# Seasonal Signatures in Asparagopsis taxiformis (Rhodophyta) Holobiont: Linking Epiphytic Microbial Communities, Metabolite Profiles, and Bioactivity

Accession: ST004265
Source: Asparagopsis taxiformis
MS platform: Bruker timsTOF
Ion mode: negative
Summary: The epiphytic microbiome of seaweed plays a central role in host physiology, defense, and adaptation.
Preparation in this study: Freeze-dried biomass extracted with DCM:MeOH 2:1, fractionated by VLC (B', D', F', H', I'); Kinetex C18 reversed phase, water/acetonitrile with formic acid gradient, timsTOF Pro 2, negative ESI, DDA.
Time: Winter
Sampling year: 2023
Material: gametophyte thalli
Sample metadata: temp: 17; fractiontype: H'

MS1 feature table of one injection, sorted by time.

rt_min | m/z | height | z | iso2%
3.81 | 412.8518 | 2.0e3 | - | -
3.81 | 416.8462 | 1.9e3 | - | -
3.81 | 350.8703 | 1.2e3 | - | -
3.83 | 322.8639 | 1.4e3 | - | -
3.87 | 156.9433 | 2.5e3 | - | -
3.90 | 194.9061 | 1.8e3 | - | -
3.90 | 388.8354 | 1.5e3 | - | -
3.90 | 358.7389 | 1.5e3 | - | -
3.90 | 256.8915 | 1.4e3 | - | -
3.90 | 360.7369 | 1.2e3 | - | -
3.93 | 235.9056 | 1.8e3 | - | -
3.93 | 255.2333 | 1.6e3 | - | -
4.00 | 100.9859 | 2.2e3 | - | -
4.00 | 198.9542 | 1.3e3 | - | -
4.02 | 304.9187 | 1.2e3 | - | -
4.09 | 170.8451 | 1.5e3 | - | -
4.11 | 500.8161 | 1.9e3 | - | -
4.21 | 144.9756 | 1.5e3 | - | -
4.24 | 434.8444 | 2.2e3 | - | -
4.31 | 420.1875 | 3.5e3 | - | -
4.33 | 400.8686 | 3.3e3 | - | -
4.35 | 306.8980 | 2.0e3 | - | -
4.35 | 262.9078 | 1.9e3 | - | -
4.50 | 255.2332 | 1.3e3 | - | -
4.53 | 347.1255 | 2.1e3 | - | -
4.53 | 508.5891 | 1.5e3 | - | -
4.55 | 166.8981 | 1.1e3 | - | -
4.57 | 599.6496 | 2.0e3 | - | -
4.59 | 597.6513 | 2.1e3 | - | -
4.62 | 144.0459 | 1.7e3 | - | -
4.65 | 312.9147 | 2.8e3 | - | -
4.65 | 180.8272 | 2.0e3 | - | -
4.65 | 143.1078 | 1.1e3 | - | -
4.71 | 426.7509 | 3.6e3 | - | -
4.71 | 428.7486 | 1.5e3 | - | -
4.72 | 424.7535 | 2.1e3 | - | -
4.76 | 244.9065 | 1.4e3 | - | -
4.85 | 157.1233 | 1.4e3 | - | -
4.87 | 136.0405 | 2.8e3 | - | -
4.95 | 156.0670 | 2.7e3 | - | -
4.99 | 322.7577 | 3.8e3 | - | -
4.99 | 584.6068 | 3.1e3 | - | -
4.99 | 578.6125 | 2.6e3 | - | -
5.03 | 440.8610 | 1.6e3 | - | -
5.05 | 456.6754 | 3.8e3 | - | -
5.05 | 192.8966 | 3.4e3 | - | -
5.06 | 190.8985 | 3.2e3 | - | -
5.06 | 460.6710 | 3.2e3 | - | -
5.06 | 154.1239 | 2.9e3 | - | -
5.08 | 419.0288 | 3.1e3 | - | -
5.08 | 417.0305 | 2.7e3 | - | -
5.14 | 363.1566 | 2.8e3 | - | -
5.14 | 299.0447 | 2.4e3 | - | -
5.14 | 502.6634 | 2.1e3 | - | -
5.16 | 508.6580 | 1.7e3 | - | -
5.16 | 345.1460 | 1.5e3 | - | -
5.19 | 209.0854 | 1.8e3 | - | -
5.19 | 254.8892 | 1.6e3 | - | -
5.19 | 310.8782 | 1.0e3 | - | -
5.25 | 182.9888 | 1.6e3 | - | -
5.27 | 261.0600 | 3.3e3 | - | -
5.27 | 301.0524 | 1.7e3 | - | -
5.27 | 244.9062 | 1.3e3 | - | -
5.29 | 389.1612 | 3.6e3 | - | -
5.30 | 500.5803 | 3.2e3 | - | -
5.30 | 506.5744 | 3.0e3 | - | -
5.30 | 138.9405 | 2.6e3 | - | -
5.30 | 140.9381 | 2.6e3 | - | -
5.32 | 126.9223 | 3.9e3 | - | -
5.32 | 124.9245 | 3.7e3 | - | -
5.32 | 219.0700 | 2.5e3 | - | -
5.32 | 324.7273 | 1.5e3 | - | -
5.32 | 718.3154 | 1.2e3 | - | -
5.37 | 146.9493 | 3.3e3 | - | -
5.37 | 366.7201 | 2.8e3 | - | -
5.37 | 403.0913 | 2.5e3 | - | -
5.37 | 330.7209 | 2.5e3 | - | -
5.37 | 331.1308 | 1.9e3 | - | -
5.37 | 512.6850 | 1.9e3 | - | -
5.39 | 368.7178 | 3.8e3 | - | -
5.39 | 538.5454 | 2.6e3 | - | -
5.41 | 530.6818 | 2.5e3 | - | -
5.41 | 127.0036 | 2.4e3 | - | -
5.41 | 500.1244 | 1.6e3 | - | -
5.43 | 528.6838 | 3.6e3 | - | -
5.43 | 526.6851 | 2.6e3 | - | -
5.43 | 546.1131 | 2.5e3 | - | -
5.43 | 495.0275 | 2.1e3 | - | -
5.43 | 480.1742 | 2.1e3 | - | -
5.48 | 345.1460 | 3.8e3 | - | -
5.48 | 209.0855 | 3.4e3 | - | -
5.48 | 347.1253 | 2.9e3 | - | -
5.48 | 313.1199 | 2.2e3 | - | -
5.50 | 460.6718 | 3.7e3 | - | -
5.50 | 355.1510 | 2.2e3 | - | -
5.52 | 164.0719 | 3.7e3 | - | -
5.52 | 413.8133 | 2.6e3 | - | -
5.57 | 182.8252 | 3.1e3 | - | -
5.59 | 598.6852 | 2.6e3 | - | -
5.59 | 452.6628 | 2.2e3 | - | -
5.59 | 496.6888 | 1.9e3 | - | -
5.63 | 546.6727 | 2.6e3 | - | -
5.63 | 548.6705 | 2.4e3 | - | -
5.64 | 478.7447 | 2.6e3 | - | -
5.64 | 484.7377 | 2.5e3 | - | -
5.64 | 166.8977 | 1.4e3 | - | -
5.64 | 310.8780 | 1.3e3 | - | -
5.70 | 239.1295 | 1.8e3 | - | -
5.70 | 244.9064 | 1.4e3 | - | -
5.71 | 442.6420 | 3.4e3 | - | -
5.71 | 375.1026 | 2.7e3 | - | -
5.71 | 195.1392 | 2.3e3 | - | -
5.71 | 588.6544 | 1.5e3 | - | -
5.75 | 532.5715 | 3.4e3 | - | -
5.75 | 530.5730 | 3.3e3 | - | -
5.75 | 315.1358 | 2.5e3 | - | -
5.75 | 327.1346 | 1.6e3 | - | -
5.75 | 534.5694 | 1.5e3 | - | -
5.77 | 460.6542 | 2.6e3 | - | -
5.77 | 458.6559 | 2.6e3 | - | -
5.77 | 227.1656 | 1.7e3 | - | -
5.77 | 446.8310 | 1.6e3 | - | -
5.79 | 530.6769 | 3.8e3 | - | -
5.79 | 526.6810 | 3.5e3 | - | -
5.79 | 474.8257 | 2.1e3 | - | -
5.81 | 313.1192 | 3.8e3 | - | -
5.83 | 140.9783 | 2.6e3 | - | -
5.83 | 140.9378 | 2.5e3 | - | -
5.83 | 440.8606 | 1.4e3 | - | -
5.84 | 371.9452 | 3.8e3 | - | -
5.84 | 126.9221 | 3.2e3 | - | -
5.84 | 138.9404 | 2.2e3 | - | -
5.84 | 508.6888 | 2.0e3 | - | -
5.84 | 525.0169 | 1.5e3 | - | -
5.84 | 510.6870 | 1.5e3 | - | -
5.86 | 124.9246 | 3.1e3 | - | -
5.89 | 471.6513 | 2.0e3 | - | -
5.89 | 204.9135 | 2.0e3 | - | -
5.91 | 537.5965 | 3.5e3 | - | -
5.91 | 543.5910 | 3.4e3 | - | -
5.91 | 473.8712 | 1.9e3 | - | -
5.91 | 340.8490 | 1.6e3 | - | -
5.95 | 162.9603 | 2.1e3 | - | -
5.97 | 566.6522 | 2.7e3 | - | -
5.97 | 606.5954 | 2.2e3 | - | -
5.97 | 166.8979 | 1.6e3 | - | -
5.99 | 568.6497 | 2.2e3 | - | -
6.02 | 520.7886 | 3.0e3 | - | -
6.02 | 521.7881 | 2.6e3 | - | -
6.02 | 195.1392 | 1.8e3 | - | -
6.02 | 519.7894 | 1.6e3 | - | -
6.04 | 626.5809 | 3.8e3 | - | -
6.04 | 542.7840 | 3.1e3 | - | -
6.04 | 544.2839 | 2.8e3 | - | -
6.04 | 624.5827 | 2.5e3 | - | -
6.04 | 481.3299 | 2.3e3 | - | -
6.04 | 614.6374 | 1.7e3 | - | -
6.04 | 612.6394 | 1.5e3 | - | -
6.05 | 255.1604 | 2.8e3 | - | -
6.05 | 628.5789 | 2.5e3 | - | -
6.05 | 718.3151 | 1.1e3 | - | -
6.07 | 660.5870 | 2.6e3 | - | -
6.09 | 572.5433 | 3.4e3 | - | -
6.09 | 656.5906 | 2.9e3 | - | -
6.09 | 368.7180 | 2.2e3 | - | -
6.11 | 616.6679 | 2.7e3 | - | -
6.11 | 184.8231 | 1.9e3 | - | -
6.11 | 311.2229 | 1.4e3 | - | -
6.13 | 604.5420 | 3.3e3 | - | -
6.13 | 602.5443 | 2.8e3 | - | -
6.13 | 209.1546 | 1.4e3 | - | -
6.13 | 241.2177 | 1.3e3 | - | -
6.15 | 211.1705 | 2.7e3 | - | -
6.15 | 265.1814 | 1.2e3 | - | -
6.17 | 236.1060 | 1.2e3 | - | -
6.18 | 144.9649 | 1.6e3 | - | -
6.20 | 230.8113 | 2.5e3 | - | -
6.22 | 664.7338 | 3.0e3 | - | -
6.22 | 666.7317 | 2.4e3 | - | -
6.22 | 260.1953 | 2.2e3 | - | -
6.22 | 662.7362 | 2.1e3 | - | -
6.22 | 318.7434 | 2.0e3 | - | -
6.24 | 570.5045 | 3.0e3 | - | -
6.24 | 574.5014 | 2.9e3 | - | -
6.24 | 365.1646 | 1.5e3 | - | -
6.27 | 634.6199 | 2.3e3 | - | -
6.27 | 636.6183 | 2.2e3 | - | -
6.27 | 326.9062 | 1.6e3 | - | -
6.29 | 352.2140 | 3.4e3 | - | -
6.31 | 698.5755 | 2.1e3 | - | -
6.33 | 708.5177 | 3.5e3 | - | -
6.33 | 520.5526 | 3.1e3 | - | -
6.33 | 716.5104 | 3.1e3 | - | -
6.33 | 526.5467 | 3.0e3 | - | -
6.33 | 458.6374 | 2.8e3 | - | -
6.33 | 252.7519 | 2.6e3 | - | -
6.33 | 250.7537 | 2.4e3 | - | -
6.33 | 454.6426 | 2.3e3 | - | -
6.33 | 696.5779 | 1.5e3 | - | -
6.35 | 224.0283 | 1.6e3 | - | -
6.38 | 315.2545 | 2.6e3 | - | -
6.42 | 746.5217 | 2.1e3 | - | -
6.42 | 738.5295 | 2.0e3 | - | -
6.45 | 228.8135 | 2.9e3 | - | -
6.45 | 716.9449 | 1.6e3 | - | -
6.45 | 255.2335 | 1.5e3 | - | -
6.47 | 549.5619 | 3.0e3 | - | -
6.47 | 551.5593 | 2.8e3 | - | -
6.47 | 267.1970 | 2.4e3 | - | -
6.49 | 579.6544 | 2.1e3 | - | -
6.49 | 581.6532 | 1.5e3 | - | -
6.54 | 185.1549 | 3.1e3 | - | -
6.54 | 669.3170 | 2.3e3 | - | -
6.54 | 166.8975 | 1.2e3 | - | -
6.56 | 271.2282 | 3.1e3 | - | -
6.56 | 257.1550 | 1.9e3 | - | -
6.57 | 618.6661 | 2.7e3 | - | -
6.57 | 620.6638 | 2.5e3 | - | -
6.59 | 403.1766 | 1.1e3 | - | -
6.61 | 124.9244 | 3.4e3 | - | -
6.61 | 138.9404 | 3.3e3 | - | -
6.61 | 140.9378 | 2.8e3 | - | -
6.61 | 126.9214 | 2.4e3 | - | -
6.63 | 513.0776 | 3.1e3 | - | -
6.63 | 317.2126 | 2.4e3 | - | -
6.63 | 589.0324 | 2.3e3 | - | -
6.63 | 465.0927 | 1.9e3 | - | -
6.65 | 371.0734 | 3.2e3 | - | -
6.65 | 385.1658 | 3.2e3 | - | -
6.65 | 544.9673 | 2.3e3 | - | -
6.65 | 467.0896 | 1.5e3 | - | -
6.65 | 716.9469 | 1.3e3 | - | -
6.67 | 634.6032 | 2.2e3 | - | -
6.67 | 632.6037 | 1.8e3 | - | -
6.69 | 483.2602 | 2.5e3 | - | -
6.71 | 718.4628 | 3.5e3 | - | -
6.71 | 716.4642 | 3.4e3 | - | -
6.71 | 714.4663 | 2.7e3 | - | -
6.71 | 350.2341 | 2.0e3 | - | -
6.71 | 613.0108 | 1.9e3 | - | -
6.71 | 615.0089 | 1.6e3 | - | -
6.73 | 312.9147 | 1.5e3 | - | -
6.73 | 226.8310 | 1.3e3 | - | -
6.75 | 762.4121 | 3.6e3 | - | -
6.75 | 758.4175 | 2.4e3 | - | -
6.75 | 764.4103 | 2.2e3 | - | -
6.75 | 295.2286 | 1.9e3 | - | -
6.80 | 321.2073 | 2.2e3 | - | -
6.82 | 323.2236 | 3.5e3 | - | -
6.82 | 395.2440 | 3.0e3 | - | -
6.88 | 557.0715 | 3.2e3 | - | -
6.90 | 433.2598 | 3.0e3 | - | -
6.90 | 435.1429 | 2.2e3 | - | -
6.90 | 561.0646 | 1.9e3 | - | -
6.90 | 457.1260 | 1.8e3 | - | -
6.92 | 351.1612 | 3.3e3 | - | -
6.92 | 545.2966 | 3.1e3 | - | -
6.94 | 322.0012 | 3.1e3 | - | -
6.94 | 327.1820 | 1.5e3 | - | -
6.96 | 321.0024 | 3.3e3 | - | -
6.96 | 227.2016 | 2.3e3 | - | -
6.96 | 320.0039 | 2.2e3 | - | -
6.98 | 318.2179 | 2.4e3 | - | -
6.98 | 515.7825 | 1.6e3 | - | -
7.00 | 329.2698 | 2.0e3 | - | -
7.02 | 577.2660 | 2.7e3 | - | -
7.02 | 274.1817 | 2.5e3 | - | -
7.02 | 281.2127 | 2.2e3 | - | -
7.04 | 319.9953 | 3.3e3 | - | -
7.04 | 340.9796 | 3.3e3 | - | -
7.04 | 696.9585 | 3.3e3 | - | -
7.04 | 601.0112 | 2.9e3 | - | -
7.04 | 567.7516 | 2.7e3 | - | -
7.04 | 566.7535 | 2.1e3 | - | -
7.04 | 319.2272 | 2.1e3 | - | -
7.04 | 681.2140 | 1.5e3 | - | -
7.06 | 642.9949 | 2.8e3 | - | -
7.06 | 208.9082 | 1.4e3 | - | -
7.13 | 239.2023 | 2.6e3 | - | -
7.13 | 445.1258 | 1.8e3 | - | -
7.13 | 217.0033 | 1.4e3 | - | -
7.15 | 668.3323 | 2.3e3 | - | -
7.15 | 467.1074 | 1.8e3 | - | -
7.15 | 471.1422 | 1.6e3 | - | -
7.15 | 714.9287 | 1.2e3 | - | -
7.17 | 511.2920 | 2.6e3 | - | -
7.18 | 547.3136 | 3.2e3 | - | -
7.21 | 605.3549 | 3.1e3 | - | -
7.23 | 288.2267 | 2.9e3 | - | -
7.23 | 441.2528 | 2.8e3 | - | -
7.23 | 235.1342 | 1.9e3 | - | -
7.25 | 335.2233 | 2.6e3 | - | -
7.25 | 435.2753 | 1.7e3 | - | -
7.27 | 485.2802 | 1.9e3 | - | -
7.30 | 658.9587 | 1.8e3 | - | -
7.32 | 563.0810 | 2.8e3 | - | -
7.32 | 653.3221 | 2.7e3 | - | -
7.33 | 559.0866 | 3.7e3 | - | -
7.33 | 353.2154 | 1.6e3 | - | -
7.35 | 383.2444 | 2.1e3 | - | -
7.35 | 184.8635 | 1.2e3 | - | -
7.39 | 283.2283 | 2.3e3 | - | -
7.39 | 459.1755 | 2.0e3 | - | -
7.39 | 529.7989 | 1.5e3 | - | -
7.39 | 469.2822 | 1.2e3 | - | -
7.41 | 154.0514 | 2.8e3 | - | -
7.41 | 331.2282 | 2.2e3 | - | -
7.41 | 379.1927 | 2.2e3 | - | -
7.42 | 277.1807 | 1.8e3 | - | -
7.46 | 457.7412 | 3.2e3 | - | -
7.46 | 463.2919 | 2.8e3 | - | -
7.46 | 523.3123 | 2.0e3 | - | -
7.46 | 353.1900 | 1.7e3 | - | -
7.46 | 333.2202 | 1.6e3 | - | -
7.48 | 606.9983 | 1.9e3 | - | -
7.48 | 734.9105 | 1.7e3 | - | -
7.50 | 461.2916 | 3.2e3 | - | -
7.52 | 543.0728 | 3.6e3 | - | -
7.52 | 351.2547 | 3.1e3 | - | -
7.52 | 541.0770 | 2.9e3 | - | -
7.52 | 437.2917 | 1.8e3 | - | -
7.54 | 490.3103 | 2.6e3 | - | -
7.54 | 253.2177 | 2.2e3 | - | -
7.54 | 243.1968 | 1.7e3 | - | -
7.58 | 867.2703 | 1.7e3 | - | -
7.58 | 379.1683 | 1.6e3 | - | -
7.60 | 377.1704 | 1.8e3 | - | -
7.60 | 401.1508 | 1.6e3 | - | -
7.61 | 399.1521 | 1.6e3 | - | -
7.61 | 288.7793 | 1.4e3 | - | -
7.67 | 621.2124 | 2.3e3 | - | -
7.67 | 417.2106 | 2.2e3 | - | -
7.69 | 321.2443 | 3.9e3 | - | -
7.71 | 144.9648 | 1.7e3 | - | -
7.73 | 558.0847 | 1.9e3 | - | -
7.77 | 471.7567 | 2.4e3 | - | -
7.77 | 469.2851 | 2.3e3 | - | -
7.77 | 539.3229 | 1.5e3 | - | -
7.78 | 565.0712 | 3.1e3 | - | -
7.78 | 447.1386 | 2.4e3 | - | -
7.80 | 425.1562 | 1.5e3 | - | -
7.82 | 263.1656 | 3.8e3 | - | -
7.84 | 333.2438 | 2.7e3 | - | -
7.84 | 567.0680 | 2.3e3 | - | -
7.84 | 563.0734 | 2.2e3 | - | -
7.84 | 599.3442 | 1.4e3 | - | -
7.88 | 309.2445 | 3.5e3 | - | -
7.88 | 384.0139 | 1.9e3 | - | -
7.90 | 698.9295 | 3.4e3 | - | -
7.90 | 247.1707 | 2.7e3 | - | -
7.97 | 742.9193 | 3.4e3 | - | -
7.97 | 312.8231 | 1.1e3 | - | -
7.99 | 309.2049 | 2.9e3 | - | -
7.99 | 383.1752 | 2.3e3 | - | -
7.99 | 367.1631 | 1.7e3 | - | -
8.07 | 623.3210 | 3.3e3 | - | -
8.07 | 485.7731 | 2.2e3 | - | -
8.09 | 393.2650 | 3.5e3 | - | -
8.09 | 528.1843 | 3.0e3 | - | -
8.09 | 513.8038 | 1.1e3 | - | -
8.11 | 730.9811 | 3.7e3 | - | -
8.11 | 734.9761 | 3.7e3 | - | -
8.11 | 265.2178 | 3.0e3 | - | -
8.13 | 327.2910 | 3.8e3 | - | -
8.15 | 489.2775 | 2.0e3 | - | -
8.23 | 495.3149 | 1.2e3 | - | -
8.25 | 559.4223 | 3.4e3 | - | -
8.25 | 443.1419 | 2.4e3 | - | -
8.27 | 481.3005 | 2.8e3 | - | -
8.27 | 236.1061 | 1.6e3 | - | -
8.27 | 316.7399 | 1.3e3 | - | -
8.32 | 449.3303 | 3.3e3 | - | -
8.32 | 571.8458 | 1.7e3 | - | -
8.34 | 433.3332 | 1.9e3 | - | -
8.34 | 527.8196 | 1.2e3 | - | -
8.36 | 435.2765 | 1.6e3 | - | -
8.39 | 345.2837 | 1.6e3 | - | -
8.43 | 499.7882 | 2.4e3 | - | -
8.45 | 511.3285 | 1.8e3 | - | -
8.47 | 547.4231 | 2.9e3 | - | -
8.49 | 871.4889 | 2.1e3 | - | -
8.52 | 507.3153 | 3.8e3 | - | -
8.55 | 525.3437 | 3.7e3 | - | -
8.55 | 609.5292 | 3.2e3 | - | -
8.55 | 507.3725 | 2.5e3 | - | -
8.55 | 288.7789 | 1.9e3 | - | -
8.57 | 341.3068 | 2.2e3 | - | -
8.61 | 343.2680 | 2.2e3 | - | -
8.63 | 631.5136 | 3.2e3 | - | -
8.63 | 585.8613 | 2.2e3 | - | -
8.65 | 753.3260 | 1.8e3 | - | -
8.65 | 541.8353 | 1.3e3 | - | -
8.67 | 271.2285 | 3.7e3 | - | -
8.67 | 389.2745 | 1.3e3 | - | -
8.70 | 513.8041 | 2.2e3 | - | -
8.70 | 526.3468 | 1.4e3 | - | -
8.72 | 365.2186 | 2.2e3 | - | -
8.78 | 679.3892 | 2.2e3 | - | -
8.80 | 341.2700 | 3.5e3 | - | -
8.83 | 350.3066 | 2.9e3 | - | -
